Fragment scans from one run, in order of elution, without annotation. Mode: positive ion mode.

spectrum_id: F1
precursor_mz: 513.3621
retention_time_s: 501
masses: [81.0319, 115.1130, 117.0926, 173.1532, 214.1549, 231.1982, 347.2809, 510.3401, 510.8482, 511.3470]
heights: [4472, 8007, 5727, 9999, 3903, 3125, 2588, 4502, 3276, 2827]

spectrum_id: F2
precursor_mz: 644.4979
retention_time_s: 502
masses: [127.1484, 202.0278, 233.1779, 261.2200, 262.2230, 301.2514, 319.2622, 627.4856, 641.9387, 644.5053]
heights: [2002, 1308, 1529, 9999, 1991, 1297, 1518, 4047, 1341, 3574]

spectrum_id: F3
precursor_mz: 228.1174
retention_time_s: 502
masses: [156.9423, 185.2075, 200.9720, 228.1191]
heights: [786, 802, 1179, 9999]

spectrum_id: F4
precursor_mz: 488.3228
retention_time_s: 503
masses: [133.0840, 153.0883, 183.1278, 272.0945, 286.0811, 307.6955, 387.0246, 389.2258, 477.3323, 488.3257]
heights: [1117, 1014, 1258, 924, 1104, 1219, 1027, 860, 1104, 9999]

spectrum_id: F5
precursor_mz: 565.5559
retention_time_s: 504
masses: [103.0767, 131.0776, 228.1226, 282.2807, 283.2748, 299.3011, 309.3240, 310.3102, 485.3799, 565.5602]
heights: [1667, 1523, 4388, 5013, 1301, 2175, 1445, 7342, 5975, 9999]

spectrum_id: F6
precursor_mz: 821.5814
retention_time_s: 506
masses: [133.0852, 300.8066, 367.7670, 415.2301, 614.7240, 817.6533, 818.6469, 819.5669, 819.6255, 820.0782]
heights: [4727, 4143, 3873, 3828, 4684, 5134, 7746, 9999, 5000, 3873]

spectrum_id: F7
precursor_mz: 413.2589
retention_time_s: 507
masses: [83.0226, 98.9859, 184.8929, 189.0109, 258.8393, 301.1396, 369.7795, 383.2706, 404.1487, 413.2643]
heights: [3205, 2063, 3618, 1904, 2888, 1745, 1714, 1682, 1650, 9999]

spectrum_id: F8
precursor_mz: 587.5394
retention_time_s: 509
masses: [84.0572, 133.0918, 137.1065, 201.0972, 226.9788, 228.1243, 368.4134, 419.7569, 473.2847, 587.5463]
heights: [561, 612, 656, 599, 567, 522, 612, 529, 573, 9999]

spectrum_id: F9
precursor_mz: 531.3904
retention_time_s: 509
masses: [101.0969, 115.0735, 115.1129, 117.0902, 173.1543, 175.1336, 176.1426, 233.1738, 291.2153, 349.2616]
heights: [1151, 1488, 5458, 9999, 6620, 4616, 1687, 6313, 2428, 1233]

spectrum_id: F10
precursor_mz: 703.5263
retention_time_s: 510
masses: [133.0901, 213.1103, 217.9214, 228.1256, 261.2232, 377.3318, 435.0111, 685.5107, 699.9881, 703.5364]
heights: [1079, 821, 821, 910, 1095, 878, 901, 991, 1014, 9999]

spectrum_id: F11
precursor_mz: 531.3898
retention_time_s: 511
masses: [115.0719, 115.1119, 117.0922, 118.0968, 173.1164, 173.1523, 175.1332, 233.1725, 291.2190, 349.2570]
heights: [1110, 6484, 9999, 1543, 885, 5751, 6122, 4228, 1047, 1058]

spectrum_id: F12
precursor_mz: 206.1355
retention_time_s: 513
masses: [76.0787, 102.0561, 112.0739, 118.0399, 170.1200, 170.1419, 180.0323, 188.1292, 189.0761]
heights: [4453, 1208, 698, 358, 1264, 1679, 340, 9999, 1377]

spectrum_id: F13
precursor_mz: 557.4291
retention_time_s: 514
masses: [173.1536, 228.1243, 321.9851, 469.3999, 502.8082, 553.8845, 554.3871, 554.6346, 554.8839, 555.3778]
heights: [824, 627, 497, 531, 770, 4156, 9999, 1097, 3092, 504]

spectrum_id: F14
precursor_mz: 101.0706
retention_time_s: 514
masses: [100.0838, 101.0721]
heights: [2566, 9999]

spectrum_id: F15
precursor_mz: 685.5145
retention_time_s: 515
masses: [149.0970, 163.1105, 164.1158, 193.1231, 252.1740, 261.2183, 262.2253, 303.2638, 319.2659, 682.7896]
heights: [1642, 2776, 1942, 5141, 2257, 9999, 6157, 1847, 6513, 1710]

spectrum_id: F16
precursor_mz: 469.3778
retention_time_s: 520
masses: [124.0016, 229.1315, 303.8421, 394.2610, 408.9984, 429.2876, 451.4558]
heights: [2045, 9999, 6589, 6815, 7042, 5793, 7385]

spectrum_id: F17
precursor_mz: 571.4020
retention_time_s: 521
masses: [81.0323, 115.1124, 117.0918, 173.1535, 185.1347, 214.1567, 231.1953, 233.1733, 243.1782, 289.2372]
heights: [3923, 8622, 5688, 9999, 2208, 2636, 4191, 3044, 2290, 2202]

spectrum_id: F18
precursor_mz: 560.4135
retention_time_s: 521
masses: [99.0808, 101.0981, 115.1122, 117.0922, 173.1536, 174.1585, 175.1331, 176.1353, 233.1751, 291.2163]
heights: [1327, 1349, 8012, 9999, 7153, 2162, 6835, 1683, 4567, 3017]

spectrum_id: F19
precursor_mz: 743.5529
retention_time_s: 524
masses: [99.0821, 193.1206, 261.2204, 262.2245, 291.2115, 309.2093, 310.2049, 319.2628, 493.3911, 743.5618]
heights: [1144, 1348, 9999, 2333, 865, 1698, 979, 8544, 826, 3884]

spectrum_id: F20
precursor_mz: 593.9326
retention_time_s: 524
masses: [117.0709, 117.1000, 169.1943, 173.1500, 228.1319, 329.2484, 358.0170, 453.9707, 590.4396, 591.4461]
heights: [7607, 6450, 6738, 6591, 9999, 7031, 8549, 7826, 6664, 5722]

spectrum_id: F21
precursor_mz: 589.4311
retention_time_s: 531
masses: [115.1119, 117.0917, 173.1151, 173.1541, 174.1557, 175.1333, 231.1963, 233.1762, 291.2127, 587.5475]
heights: [6825, 9970, 1655, 9999, 1471, 8969, 1452, 3720, 1174, 1457]

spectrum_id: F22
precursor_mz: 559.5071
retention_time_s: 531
masses: [99.0959, 101.0980, 240.1124, 244.0903, 290.9684, 297.2433, 305.1577, 340.9695, 391.0402, 517.3940]
heights: [5280, 5680, 5840, 6240, 5762, 5601, 9999, 7761, 7040, 5441]

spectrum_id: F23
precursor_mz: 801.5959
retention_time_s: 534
masses: [115.0769, 117.0930, 251.1703, 261.2213, 262.2272, 319.2604, 320.2650, 377.3268, 611.4160, 801.6050]
heights: [1165, 2051, 1411, 9999, 1755, 2822, 1345, 1181, 2280, 2403]

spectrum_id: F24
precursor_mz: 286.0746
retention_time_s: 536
masses: [124.9691, 155.1445, 215.8754, 228.1207, 229.1266, 230.8628, 241.8701, 243.8810, 284.2915, 286.0746]
heights: [1126, 1139, 1099, 9999, 1126, 795, 768, 1444, 1669, 1974]

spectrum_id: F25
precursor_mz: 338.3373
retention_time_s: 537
masses: [111.0841, 121.9729, 163.1515, 276.8837, 278.0915, 295.0853, 304.3220, 321.3170, 322.3139, 338.3367]
heights: [1355, 1050, 949, 1127, 1152, 873, 975, 2013, 911, 9999]

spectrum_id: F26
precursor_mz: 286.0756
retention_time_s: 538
masses: [138.0515, 167.9761, 197.9881, 228.1198, 228.1572, 243.8791, 263.8838, 267.2697, 284.2868, 286.0723]
heights: [1243, 1894, 1015, 9999, 970, 985, 954, 1061, 1333, 1000]

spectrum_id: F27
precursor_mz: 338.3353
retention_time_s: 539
masses: [141.1651, 157.1079, 166.8779, 183.9905, 195.1771, 212.2012, 240.2353, 245.8755, 298.0450, 303.2652]
heights: [8180, 8407, 9999, 6022, 7614, 9207, 7388, 6592, 8294, 8980]

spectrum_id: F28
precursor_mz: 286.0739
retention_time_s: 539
masses: [80.9496, 204.8658, 228.1188, 230.1296, 230.8631, 232.8607, 240.0582, 244.8858, 284.3011, 284.3325]
heights: [1955, 2235, 9999, 3017, 838, 2095, 307, 1592, 1424, 2151]

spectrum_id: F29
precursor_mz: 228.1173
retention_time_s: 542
masses: [169.1048, 171.0832, 182.9635, 185.1099, 200.9733, 210.1164, 228.1197]
heights: [98, 93, 283, 354, 267, 327, 9999]

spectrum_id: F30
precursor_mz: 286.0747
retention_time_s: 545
masses: [80.9517, 200.1026, 216.8900, 227.2308, 228.1190, 228.1893, 230.8668, 244.0148, 261.8932, 284.3276]
heights: [1442, 1708, 873, 1479, 9999, 1348, 1271, 1233, 2561, 1803]

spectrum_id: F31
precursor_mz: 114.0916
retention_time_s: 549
masses: [113.0718, 114.0923]
heights: [1706, 9999]

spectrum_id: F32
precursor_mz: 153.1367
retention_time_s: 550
masses: [110.0719, 124.1146, 153.1405]
heights: [1328, 960, 9999]

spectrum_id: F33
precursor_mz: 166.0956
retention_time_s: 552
masses: [148.0856, 166.0956]
heights: [2367, 9999]

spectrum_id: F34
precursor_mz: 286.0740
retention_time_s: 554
masses: [80.9541, 111.0673, 190.0624, 197.1173, 218.8885, 228.1220, 230.8673, 245.0257, 268.1081, 284.1767]
heights: [961, 1311, 757, 712, 893, 9999, 1243, 746, 926, 983]

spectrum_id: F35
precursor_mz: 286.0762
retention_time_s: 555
masses: [82.9445, 105.0472, 190.0171, 215.9496, 228.1221, 228.1960, 229.1354, 284.2891, 286.0791]
heights: [1215, 257, 420, 1565, 9999, 2898, 2103, 1682, 2149]

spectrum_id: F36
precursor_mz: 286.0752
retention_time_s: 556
masses: [80.9473, 201.0955, 228.1199, 229.1249, 232.8685, 240.2286, 243.8819, 261.8882, 284.2890, 286.0716]
heights: [2737, 1958, 9999, 1226, 1698, 3112, 1839, 1533, 1579, 1579]

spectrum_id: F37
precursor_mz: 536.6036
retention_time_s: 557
masses: [98.9857, 227.8101, 291.8030, 299.3052, 318.7932, 319.7964, 408.7835, 471.7979, 512.8173, 533.4136]
heights: [7683, 7440, 5854, 7989, 9999, 8722, 6343, 6828, 6221, 6279]

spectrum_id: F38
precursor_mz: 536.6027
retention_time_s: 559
masses: [281.2894, 282.2766, 283.2816, 284.3252, 285.3335, 318.7960, 453.7755, 471.7967, 489.8052, 512.8296]
heights: [4430, 9999, 7110, 5593, 4285, 7403, 5449, 4807, 4751, 4983]

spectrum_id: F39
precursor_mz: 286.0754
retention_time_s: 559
masses: [80.9469, 80.9719, 133.1013, 148.0551, 211.0997, 228.1218, 243.1331, 245.9287, 261.8945, 263.8780]
heights: [1553, 1235, 1703, 1520, 1553, 9999, 1535, 1535, 1335, 1252]

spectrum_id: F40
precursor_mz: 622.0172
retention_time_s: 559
masses: [166.1003, 171.1377, 228.1177, 267.9351, 269.9369, 352.9380, 447.3143, 493.9917, 520.9952, 564.6376]
heights: [3661, 3347, 9999, 3347, 4508, 3480, 3347, 3884, 3615, 3615]

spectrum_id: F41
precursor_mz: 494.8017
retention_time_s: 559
masses: [156.9954, 199.8131, 228.1189, 260.0197, 260.0547, 318.7924, 336.8079, 386.1652, 408.7852, 471.7913]
heights: [2824, 2588, 9999, 2323, 3059, 4177, 2059, 2705, 4587, 4794]

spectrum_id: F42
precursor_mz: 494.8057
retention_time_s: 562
masses: [228.1197, 287.0868, 327.1134, 363.7896, 450.9964, 453.7778, 457.8205, 465.7960, 471.8016, 475.3939]
heights: [9999, 3303, 2998, 3120, 3454, 4802, 3027, 2873, 3271, 3149]

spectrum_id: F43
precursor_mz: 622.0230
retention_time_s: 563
masses: [101.0803, 199.1690, 228.1257, 327.9623, 415.2283, 519.8144, 540.0427, 558.0253, 619.4293, 622.0235]
heights: [2043, 1166, 2646, 1122, 1094, 1338, 1352, 1367, 1295, 9999]

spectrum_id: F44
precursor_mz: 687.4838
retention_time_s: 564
masses: [115.1108, 117.0909, 173.1519, 174.1578, 175.1324, 214.1552, 231.1954, 272.1920, 371.2373, 685.4277]
heights: [2805, 7426, 9999, 3723, 7992, 3447, 4487, 2092, 2201, 7953]

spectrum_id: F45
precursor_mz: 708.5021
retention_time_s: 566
masses: [117.0922, 383.1416, 439.1990, 495.2603, 496.2592, 551.3234, 607.3862, 663.4528, 664.4596, 708.5064]
heights: [5537, 3183, 3515, 8339, 2966, 4372, 6928, 5141, 3274, 9999]

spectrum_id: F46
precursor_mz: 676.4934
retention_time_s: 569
masses: [101.0963, 115.1129, 117.0921, 173.1555, 175.1331, 231.1947, 233.1751, 291.2157, 349.2641, 407.3000]
heights: [1648, 9999, 9438, 9911, 7353, 1833, 4870, 4294, 1783, 1605]

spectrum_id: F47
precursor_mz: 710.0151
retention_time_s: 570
masses: [117.0922, 173.1581, 231.2008, 233.1752, 289.2329, 301.7173, 495.2665, 607.3775, 707.4750, 710.0249]
heights: [3540, 3886, 3816, 3064, 2109, 1965, 1994, 1835, 4797, 9999]

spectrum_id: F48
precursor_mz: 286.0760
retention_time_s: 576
masses: [97.1023, 195.1488, 218.8697, 228.1230, 230.1389, 230.8802, 235.8990, 243.8944, 245.8784, 281.9079]
heights: [2463, 1461, 1587, 9999, 1942, 1899, 1670, 1691, 1795, 1545]

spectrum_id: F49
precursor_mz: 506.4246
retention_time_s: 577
masses: [82.9904, 85.1006, 99.1202, 127.1513, 159.9256, 183.2144, 228.1204, 244.8627, 262.0366, 265.1964]
heights: [4348, 4565, 4672, 4946, 4729, 9999, 4021, 4021, 4511, 6249]

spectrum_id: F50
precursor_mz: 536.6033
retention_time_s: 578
masses: [255.0414, 277.0340, 281.2955, 282.2800, 299.3090, 318.7936, 397.7958, 453.7825, 471.7914, 489.8005]
heights: [4689, 4069, 9144, 9999, 5464, 6355, 5387, 5774, 7634, 7711]

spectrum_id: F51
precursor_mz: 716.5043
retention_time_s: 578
masses: [115.1127, 173.1548, 174.1589, 175.1350, 214.1544, 231.2023, 233.1785, 289.2430, 347.2791, 487.3227]
heights: [9008, 9999, 5507, 4919, 4533, 6279, 3723, 3132, 3235, 3147]

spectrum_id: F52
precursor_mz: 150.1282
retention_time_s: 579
masses: [91.0548, 119.0838, 150.1300]
heights: [589, 2220, 9999]

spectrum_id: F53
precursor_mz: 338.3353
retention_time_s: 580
masses: [149.1355, 172.9736, 213.2027, 214.0338, 230.0344, 244.0495, 260.0368, 296.0386, 298.0619, 321.3139]
heights: [7573, 4482, 3938, 4059, 4180, 6785, 7027, 4544, 3756, 9999]

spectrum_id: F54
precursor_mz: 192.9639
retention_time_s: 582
masses: [109.9373, 121.0780, 133.9316, 148.1091, 151.9422, 152.9376, 156.9939, 169.9499]
heights: [2785, 2099, 4084, 2595, 9999, 2863, 3244, 2671]

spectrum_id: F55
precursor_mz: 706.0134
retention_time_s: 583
masses: [101.0990, 115.0755, 115.1123, 117.0906, 173.1542, 174.1559, 175.1318, 175.1535, 233.1827, 291.2215]
heights: [2719, 1310, 9999, 9677, 8739, 1260, 7128, 1550, 2649, 1540]

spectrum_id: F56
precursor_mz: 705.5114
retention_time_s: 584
masses: [115.1127, 117.0924, 173.1542, 173.1838, 175.1368, 217.1761, 231.1985, 233.1789, 291.2174, 349.2502]
heights: [9125, 8056, 9999, 1446, 4099, 1611, 2081, 2462, 4873, 2157]

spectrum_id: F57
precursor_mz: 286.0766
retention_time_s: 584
masses: [135.1232, 204.8641, 228.1220, 243.0530, 243.8865, 244.8816, 245.8893, 261.8914, 269.1446, 286.0795]
heights: [2203, 3288, 9999, 2135, 3423, 2339, 2746, 3967, 3457, 2272]

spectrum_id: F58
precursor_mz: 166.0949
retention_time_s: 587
masses: [80.9492, 122.0811]
heights: [9999, 7607]

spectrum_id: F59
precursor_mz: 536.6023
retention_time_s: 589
masses: [228.1184, 230.1202, 273.7966, 282.2787, 299.3199, 363.7868, 408.8058, 453.7806, 471.7914, 489.8049]
heights: [2459, 2317, 6456, 8367, 3876, 3287, 2389, 3808, 3475, 9999]

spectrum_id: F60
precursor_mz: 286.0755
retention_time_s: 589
masses: [80.9475, 227.1360, 228.1242, 229.1238, 230.8632, 239.8794, 242.1389, 245.8781, 262.8551, 263.8868]
heights: [1435, 1401, 9999, 1332, 1418, 1869, 1384, 1990, 2163, 1332]

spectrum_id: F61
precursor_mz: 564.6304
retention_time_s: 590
masses: [171.0276, 290.9806, 298.3513, 361.1112, 437.9203, 493.1750, 506.1177, 521.7672, 536.5846, 562.6234]
heights: [6865, 7556, 9156, 6485, 6332, 5647, 7099, 8013, 6789, 9999]

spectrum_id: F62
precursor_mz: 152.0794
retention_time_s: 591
masses: [109.9335, 125.0782, 152.0790]
heights: [7872, 9999, 9999]

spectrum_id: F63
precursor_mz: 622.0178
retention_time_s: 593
masses: [130.1002, 228.1180, 359.1418, 413.9855, 415.0006, 477.9948, 496.8210, 528.0042, 619.4350, 622.0194]
heights: [1621, 2385, 1240, 1193, 1462, 1208, 1304, 1621, 1781, 9999]

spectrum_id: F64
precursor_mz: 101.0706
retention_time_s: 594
masses: [101.0723]
heights: [9999]

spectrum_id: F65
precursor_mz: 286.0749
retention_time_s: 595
masses: [82.9441, 98.9178, 192.8728, 200.8754, 210.1090, 228.1197, 243.8831, 270.1417, 284.2141, 284.3350]
heights: [4245, 2438, 1306, 2336, 2110, 9999, 1583, 1382, 2210, 1332]

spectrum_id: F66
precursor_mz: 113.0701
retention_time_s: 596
masses: [112.0809, 113.0227, 113.0710, 113.1092]
heights: [1346, 1406, 9999, 3510]

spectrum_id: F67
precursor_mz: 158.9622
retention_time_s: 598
masses: [90.9793, 99.0444, 116.0276, 126.9644, 132.0325, 141.9566, 155.9716]
heights: [9999, 2086, 2517, 3213, 596, 5795, 2285]

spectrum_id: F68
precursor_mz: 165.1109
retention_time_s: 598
masses: [107.0665, 111.0908, 116.9736, 124.0908, 139.0846, 139.9910, 145.9685, 148.0860, 153.9772, 165.1133]
heights: [1085, 1360, 1273, 4138, 1027, 1404, 1389, 2866, 1114, 9999]

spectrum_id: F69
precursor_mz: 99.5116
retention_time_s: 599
masses: [78.0011, 79.0004, 83.9964, 84.9461, 87.0052, 88.0044, 89.0033, 91.0093, 96.0130]
heights: [2561, 5698, 2467, 1701, 9999, 6767, 1549, 3364, 2467]

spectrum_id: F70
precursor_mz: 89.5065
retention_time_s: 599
masses: [77.9992, 78.9976, 81.9387, 82.9996, 83.9987, 84.9942, 87.0054, 88.0055]
heights: [3462, 2014, 467, 739, 1975, 370, 9999, 3989]

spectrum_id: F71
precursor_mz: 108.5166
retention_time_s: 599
masses: [78.0004, 82.0001, 82.9951, 86.0054, 87.0055, 89.0093, 95.0131, 98.0167, 99.9518, 100.9462]
heights: [3991, 4196, 2593, 2098, 9999, 5268, 2778, 6562, 2695, 2448]

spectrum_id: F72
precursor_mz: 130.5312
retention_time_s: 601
masses: [88.9107, 100.0141, 108.0192, 109.0224, 110.0211, 111.0216, 113.0492, 113.9616, 115.9630, 119.0162]
heights: [930, 1722, 958, 893, 9999, 9477, 865, 1261, 1307, 2495]

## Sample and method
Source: Homo sapiens
Acquired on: maXis
Preparation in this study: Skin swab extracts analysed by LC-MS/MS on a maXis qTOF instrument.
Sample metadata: material: skin swab extract
Project: skin swabs
